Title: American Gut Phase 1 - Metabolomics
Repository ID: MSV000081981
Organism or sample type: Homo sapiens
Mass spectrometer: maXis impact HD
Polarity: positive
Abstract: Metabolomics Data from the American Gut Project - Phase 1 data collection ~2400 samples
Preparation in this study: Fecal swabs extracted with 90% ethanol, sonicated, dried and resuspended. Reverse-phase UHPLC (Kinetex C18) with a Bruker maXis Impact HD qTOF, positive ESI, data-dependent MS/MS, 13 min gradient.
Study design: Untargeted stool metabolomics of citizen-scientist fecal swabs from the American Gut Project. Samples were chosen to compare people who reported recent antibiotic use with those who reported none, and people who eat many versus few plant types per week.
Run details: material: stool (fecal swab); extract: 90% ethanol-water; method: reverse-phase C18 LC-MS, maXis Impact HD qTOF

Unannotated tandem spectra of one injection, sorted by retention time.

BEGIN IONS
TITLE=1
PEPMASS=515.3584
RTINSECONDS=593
119.086 6
157.087 10
176.959 8
208.840 5
219.215 6
257.264 9
258.263 10
261.077 7
283.255 5
286.843 5
345.198 10
378.171 5
411.248 7
469.319 6
512.507 8
513.364 8
513.517 6
515.352 100
END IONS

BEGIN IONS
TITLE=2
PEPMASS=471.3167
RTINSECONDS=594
236.198 30
283.178 41
299.256 33
336.814 43
411.221 100
427.258 54
468.545 57
469.241 43
469.308 44
469.704 41
END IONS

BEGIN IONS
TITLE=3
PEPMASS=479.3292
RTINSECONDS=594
98.984 56
116.994 10
124.940 8
167.068 8
217.183 8
283.187 9
311.135 6
391.126 7
411.148 7
421.453 11
431.359 8
435.347 15
456.185 7
459.281 9
477.276 6
479.327 100
END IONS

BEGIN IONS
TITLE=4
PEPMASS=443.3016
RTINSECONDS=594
187.038 17
193.089 17
223.056 15
261.227 26
277.067 15
341.198 35
358.969 12
399.230 22
426.194 22
426.372 16
440.284 14
441.238 22
443.303 100
END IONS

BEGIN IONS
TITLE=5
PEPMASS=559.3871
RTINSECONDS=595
81.033 32
87.048 100
124.088 63
125.082 27
171.134 36
176.138 40
195.099 37
207.217 36
221.133 25
223.148 45
290.974 33
298.273 33
353.232 33
399.242 29
427.254 38
469.319 27
497.156 47
499.373 27
514.833 48
515.320 40
516.325 26
525.417 29
556.375 41
556.428 45
556.490 34
557.366 27
557.444 47
557.500 33
END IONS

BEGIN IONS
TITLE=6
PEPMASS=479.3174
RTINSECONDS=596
98.963 23
98.986 100
109.105 31
140.902 33
146.090 45
256.286 31
267.167 45
268.167 42
277.124 34
282.276 37
311.138 40
312.141 30
358.782 21
402.760 25
425.841 29
435.370 22
436.347 19
460.338 19
476.451 23
477.191 32
477.234 20
477.289 35
477.395 22
477.743 32
END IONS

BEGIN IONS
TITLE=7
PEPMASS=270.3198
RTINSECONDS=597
85.102 74
231.122 100
243.124 62
251.123 79
END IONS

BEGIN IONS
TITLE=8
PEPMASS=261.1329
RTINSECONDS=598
217.161 5
245.163 7
261.131 100
END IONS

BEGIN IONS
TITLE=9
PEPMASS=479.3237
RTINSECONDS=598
98.985 33
124.939 13
301.176 4
302.818 4
312.146 6
381.135 4
381.248 4
419.246 4
423.199 3
435.329 3
436.358 4
477.230 7
479.324 100
END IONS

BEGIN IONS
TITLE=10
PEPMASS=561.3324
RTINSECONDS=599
119.021 3
124.088 5
125.091 3
146.109 3
171.109 5
195.099 3
264.275 3
282.280 3
282.981 4
310.305 5
335.212 3
357.128 4
366.222 6
384.919 5
423.027 3
429.278 3
455.254 3
459.298 6
496.162 3
514.297 3
515.317 17
520.268 3
522.556 3
558.377 3
559.285 4
559.380 67
559.521 18
561.324 100
END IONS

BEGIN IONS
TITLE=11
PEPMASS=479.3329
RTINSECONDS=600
98.987 100
124.939 46
236.135 16
254.280 23
267.168 20
311.100 24
311.132 32
312.145 16
379.001 18
418.995 24
476.433 36
476.989 16
477.321 15
END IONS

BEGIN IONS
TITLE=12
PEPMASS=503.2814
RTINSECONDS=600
179.068 5
195.101 4
235.089 4
307.895 3
311.280 3
357.187 3
377.000 5
395.232 3
445.332 4
457.288 10
458.275 4
483.404 4
488.472 5
500.348 6
500.420 3
501.350 13
503.280 100
END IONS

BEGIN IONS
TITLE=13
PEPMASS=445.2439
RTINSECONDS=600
225.039 5
237.110 6
249.130 4
283.144 8
317.712 6
332.207 6
341.201 4
357.196 6
373.228 5
388.934 6
399.234 7
427.360 5
443.247 6
443.292 25
443.337 49
445.242 100
END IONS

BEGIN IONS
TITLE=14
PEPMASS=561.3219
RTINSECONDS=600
87.045 7
116.067 5
166.065 6
177.119 7
245.141 6
264.268 7
264.288 9
282.299 5
294.291 6
310.303 16
320.265 6
327.821 4
438.778 5
439.999 10
457.273 6
467.288 6
474.280 5
479.323 5
500.370 4
503.280 5
507.347 5
515.316 10
518.324 7
558.382 6
559.215 5
559.383 100
559.517 40
END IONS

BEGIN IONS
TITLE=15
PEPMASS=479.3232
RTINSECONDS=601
98.984 11
124.939 13
255.224 4
283.170 6
311.137 4
458.989 4
460.273 5
464.102 3
479.326 100
END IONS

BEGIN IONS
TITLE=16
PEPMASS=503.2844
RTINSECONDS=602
127.145 4
189.016 3
201.127 5
285.226 5
311.296 3
357.189 3
445.185 3
457.275 7
458.180 3
501.331 10
501.378 10
503.283 100
END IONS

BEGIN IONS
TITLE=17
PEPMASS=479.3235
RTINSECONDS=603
98.984 20
124.090 4
124.925 3
199.124 4
241.107 3
243.948 3
267.169 3
311.136 8
311.311 5
312.139 6
323.141 4
404.339 4
435.339 4
436.356 8
452.780 4
457.088 4
460.056 3
476.845 3
479.322 100
END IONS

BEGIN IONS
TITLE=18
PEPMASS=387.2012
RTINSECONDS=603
89.059 4
121.063 5
153.124 6
292.066 4
335.217 3
340.259 4
341.197 34
385.251 16
385.291 7
387.200 100
END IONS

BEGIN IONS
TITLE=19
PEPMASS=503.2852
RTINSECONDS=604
179.179 7
197.152 3
200.066 5
238.828 4
284.817 5
339.218 5
343.173 5
357.189 4
357.236 7
369.077 7
370.237 4
372.199 5
411.280 3
447.235 6
455.238 4
457.228 4
457.259 4
458.280 9
468.537 7
500.487 4
501.313 10
501.364 17
503.282 100
END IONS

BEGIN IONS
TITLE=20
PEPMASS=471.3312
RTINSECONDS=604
148.928 4
187.035 5
203.131 10
216.929 4
283.172 6
347.017 5
353.165 7
405.176 5
425.350 8
429.008 4
469.308 15
469.358 4
469.408 5
471.328 100
END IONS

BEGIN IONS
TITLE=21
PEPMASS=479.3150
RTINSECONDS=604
90.976 36
98.983 100
116.994 47
124.932 34
187.164 43
190.888 25
217.198 36
294.068 31
314.282 29
342.810 32
363.168 27
436.349 26
436.988 29
460.270 30
477.220 42
477.374 38
END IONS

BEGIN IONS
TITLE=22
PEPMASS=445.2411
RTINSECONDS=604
205.202 4
207.029 5
216.924 8
341.194 16
399.233 10
400.209 5
400.236 5
401.255 6
401.984 3
443.286 9
443.339 13
445.241 100
END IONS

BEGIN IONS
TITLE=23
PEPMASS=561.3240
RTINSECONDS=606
199.167 5
270.744 6
359.164 5
424.030 6
457.277 5
479.324 6
515.326 11
558.444 5
559.384 100
559.510 25
559.716 5
561.326 67
END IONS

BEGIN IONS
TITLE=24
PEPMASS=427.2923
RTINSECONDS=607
90.977 100
91.978 60
108.983 47
163.115 62
167.063 40
171.074 58
192.093 49
197.128 58
204.000 69
304.151 51
360.210 47
368.210 51
371.233 38
386.982 64
425.499 56
END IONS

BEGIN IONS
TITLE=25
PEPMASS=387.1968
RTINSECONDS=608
218.991 8
249.259 6
251.202 6
264.120 3
274.219 4
315.145 4
325.332 5
341.191 14
385.253 21
387.199 100
END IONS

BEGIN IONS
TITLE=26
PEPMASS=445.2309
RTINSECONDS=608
165.096 67
206.876 47
255.150 33
257.039 38
259.077 43
341.189 41
380.094 40
399.225 69
443.264 53
443.300 60
443.336 100
END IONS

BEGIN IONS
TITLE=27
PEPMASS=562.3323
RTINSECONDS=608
148.982 4
151.080 5
172.022 4
222.138 8
266.107 4
282.274 10
299.181 4
309.329 4
311.325 11
327.204 4
411.257 5
411.301 10
515.318 19
516.343 7
520.970 5
533.534 8
542.617 8
545.496 4
558.773 7
559.131 5
559.308 5
559.386 100
559.516 19
560.389 30
560.522 14
560.821 7
562.325 36
END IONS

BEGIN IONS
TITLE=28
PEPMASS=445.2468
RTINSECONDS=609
83.085 35
202.123 22
273.139 16
299.141 22
399.244 30
443.197 18
443.253 22
443.292 100
443.336 79
END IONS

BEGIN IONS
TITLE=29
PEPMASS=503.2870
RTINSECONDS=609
149.133 6
331.189 4
338.942 4
353.150 5
369.225 4
411.271 4
437.203 7
457.273 9
458.257 12
465.012 6
500.391 3
501.333 7
501.376 10
501.496 5
503.283 100
END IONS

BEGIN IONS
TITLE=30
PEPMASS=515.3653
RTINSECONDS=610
87.043 37
283.253 35
287.001 17
369.157 17
377.226 25
397.331 18
457.356 21
468.951 18
470.314 25
472.951 31
473.289 40
512.395 16
512.454 20
513.385 100
END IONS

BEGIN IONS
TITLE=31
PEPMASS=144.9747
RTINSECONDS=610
119.058 4
121.966 100
123.965 13
131.961 16
END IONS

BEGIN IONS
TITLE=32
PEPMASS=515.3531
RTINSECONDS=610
114.094 3
119.007 3
123.081 4
147.040 6
190.905 3
284.277 7
353.392 3
382.666 3
469.305 2
469.334 2
469.431 2
475.836 4
482.938 5
512.493 4
513.459 3
515.357 100
END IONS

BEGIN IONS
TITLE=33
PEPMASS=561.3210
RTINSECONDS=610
127.040 4
255.156 4
310.296 4
310.326 4
330.828 5
515.316 15
516.324 8
517.354 4
518.330 3
558.050 4
559.382 83
559.517 18
559.673 7
561.323 100
END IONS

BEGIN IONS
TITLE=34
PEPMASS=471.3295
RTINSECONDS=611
90.065 4
122.931 6
139.072 5
141.094 4
147.002 5
197.114 9
267.179 6
349.216 5
425.276 4
439.305 6
469.301 4
469.458 7
471.333 100
END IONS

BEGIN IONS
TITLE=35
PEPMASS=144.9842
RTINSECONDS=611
121.967 100
131.961 19
144.982 25
END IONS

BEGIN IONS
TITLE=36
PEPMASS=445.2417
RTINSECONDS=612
139.146 3
165.092 4
176.104 5
193.942 4
233.220 4
299.318 4
317.002 4
341.149 4
341.189 5
375.049 3
399.237 14
421.216 4
443.259 4
443.294 17
443.338 17
445.241 100
END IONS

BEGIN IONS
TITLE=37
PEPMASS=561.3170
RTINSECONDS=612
99.080 6
130.053 6
133.089 7
178.922 5
208.921 7
226.970 7
259.242 5
310.323 7
415.233 4
442.941 5
457.276 8
469.303 5
473.265 4
515.323 11
516.328 7
558.439 5
559.143 5
559.381 100
559.520 13
END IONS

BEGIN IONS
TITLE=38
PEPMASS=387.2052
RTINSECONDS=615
148.932 28
162.096 39
172.040 26
281.221 20
283.137 24
323.276 32
341.190 35
341.294 39
342.202 34
385.194 45
385.258 100
END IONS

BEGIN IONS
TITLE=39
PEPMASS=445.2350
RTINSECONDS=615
140.068 22
192.026 21
195.977 27
204.183 20
225.036 24
295.176 40
388.130 28
395.352 33
399.232 68
400.236 39
428.364 20
437.293 19
443.032 40
443.247 29
443.292 73
443.336 100
END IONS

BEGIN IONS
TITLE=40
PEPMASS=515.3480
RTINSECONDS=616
124.122 26
159.133 30
217.129 52
252.281 52
256.266 72
283.254 39
311.996 57
347.116 34
445.284 38
452.236 30
461.937 39
470.317 31
471.241 48
473.003 46
497.362 39
512.499 100
513.324 30
513.374 41
END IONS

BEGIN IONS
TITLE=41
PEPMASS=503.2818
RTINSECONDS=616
158.963 7
175.000 6
234.173 10
263.170 7
333.191 8
355.150 6
399.230 20
435.183 5
438.213 11
457.285 6
458.289 5
458.843 7
459.369 7
462.984 6
501.390 19
503.283 100
END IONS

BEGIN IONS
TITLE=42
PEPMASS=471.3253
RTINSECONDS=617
336.954 4
407.213 4
425.345 5
428.989 4
430.325 5
433.206 4
468.321 5
468.965 6
469.375 4
469.416 4
471.327 100
END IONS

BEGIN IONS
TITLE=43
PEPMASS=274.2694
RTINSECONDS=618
88.075 100
107.057 48
206.930 35
237.181 38
245.055 48
256.260 46
257.232 85
END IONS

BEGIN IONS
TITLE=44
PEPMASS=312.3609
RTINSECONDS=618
82.944 9
95.048 7
244.841 5
254.978 8
255.977 11
268.302 7
270.284 6
275.282 9
310.319 22
312.366 100
END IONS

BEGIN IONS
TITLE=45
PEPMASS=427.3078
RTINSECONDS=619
85.028 8
175.118 8
359.012 6
380.306 8
381.269 6
386.976 6
424.999 5
427.304 100
END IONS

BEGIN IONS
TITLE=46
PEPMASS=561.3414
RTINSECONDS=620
111.116 4
120.089 4
124.091 8
125.133 6
216.069 6
238.799 7
282.278 7
285.128 6
316.238 5
320.889 5
423.237 5
497.267 5
501.179 4
515.311 27
516.295 4
516.327 8
558.367 5
558.834 4
559.001 6
559.381 100
559.517 33
END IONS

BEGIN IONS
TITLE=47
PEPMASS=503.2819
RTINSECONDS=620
90.957 8
168.077 5
184.998 8
191.105 7
270.976 5
303.169 6
323.971 4
424.959 6
437.200 10
437.269 8
457.276 9
476.114 4
499.925 3
500.239 7
500.291 4
501.348 15
503.282 100
END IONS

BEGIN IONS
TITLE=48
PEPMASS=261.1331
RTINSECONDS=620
128.064 6
164.065 7
164.107 5
261.131 100
END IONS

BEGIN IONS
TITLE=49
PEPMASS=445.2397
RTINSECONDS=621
87.041 8
168.081 8
395.754 5
399.235 24
443.294 23
445.242 100
END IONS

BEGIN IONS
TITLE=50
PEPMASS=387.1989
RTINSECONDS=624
90.976 7
242.281 6
263.048 4
269.145 8
341.194 9
342.192 4
371.235 6
385.207 5
385.253 31
385.295 9
387.199 100
END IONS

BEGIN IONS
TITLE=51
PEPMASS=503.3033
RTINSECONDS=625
198.957 25
221.135 29
241.041 21
299.140 30
333.205 29
333.993 25
399.238 24
438.245 26
457.275 100
458.288 24
459.277 20
462.956 21
469.113 28
481.266 34
501.313 38
501.382 23
END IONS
